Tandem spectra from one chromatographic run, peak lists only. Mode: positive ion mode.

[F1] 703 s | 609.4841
609.4866 = 30 / 606.5112 = 6
328.2305 = 30 / 327.2269 = 100
311.1473 = 5 / 295.1526 = 8
293.1373 = 6 / 267.1219 = 7
255.1201 = 14 / 253.1055 = 5
251.0943 = 6 / 237.1102 = 14
221.1121 = 9 / 211.0914 = 7
209.0797 = 9 / 197.0789 = 12
195.0990 = 9 / 193.0851 = 10
181.0837 = 9 / 179.0688 = 8
137.0573 = 9 / 123.0418 = 22

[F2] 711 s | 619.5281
619.5283 = 100 / 617.5426 = 4
617.4321 = 2 / 617.3676 = 2
616.5355 = 6 / 558.0197 = 2
540.0080 = 7 / 477.9901 = 2
329.1570 = 4 / 313.1651 = 2
267.1188 = 2 / 255.1212 = 4
235.1288 = 3 / 211.0935 = 2
209.0788 = 3 / 197.0773 = 4
193.0819 = 2 / 183.0645 = 2
181.0829 = 3 / 179.1032 = 2
137.0567 = 2 / 123.0413 = 4

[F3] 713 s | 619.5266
619.5281 = 100 / 617.5452 = 5
616.5337 = 4 / 558.0180 = 2
540.0065 = 5 / 477.9861 = 3
329.1586 = 3 / 313.1621 = 3
255.1187 = 3 / 237.1101 = 4
223.0918 = 2 / 211.0928 = 2
209.0773 = 4 / 197.0776 = 4
195.0995 = 4 / 193.0832 = 4
183.0614 = 2 / 181.0830 = 4
165.0506 = 3 / 163.0716 = 2
137.0568 = 6 / 123.0419 = 9

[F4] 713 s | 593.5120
593.5128 = 100 / 591.4749 = 2
591.2968 = 3 / 385.1823 = 2
295.1491 = 2 / 295.1151 = 2
293.1340 = 4 / 255.1201 = 5
253.1381 = 2 / 251.0884 = 2
237.1114 = 4 / 235.1300 = 2
209.0786 = 4 / 197.0788 = 3
195.0999 = 4 / 193.0854 = 4
183.0612 = 2 / 181.0816 = 6
179.1043 = 2 / 179.0664 = 2
137.0564 = 3 / 123.0413 = 9

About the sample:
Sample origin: Homo sapiens
Instrument: maXis
Method: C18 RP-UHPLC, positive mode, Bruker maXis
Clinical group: preterm infant
Material: infant stool
Title: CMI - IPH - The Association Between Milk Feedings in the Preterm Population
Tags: human, preterm infant, breastmilk, fecal, IPH
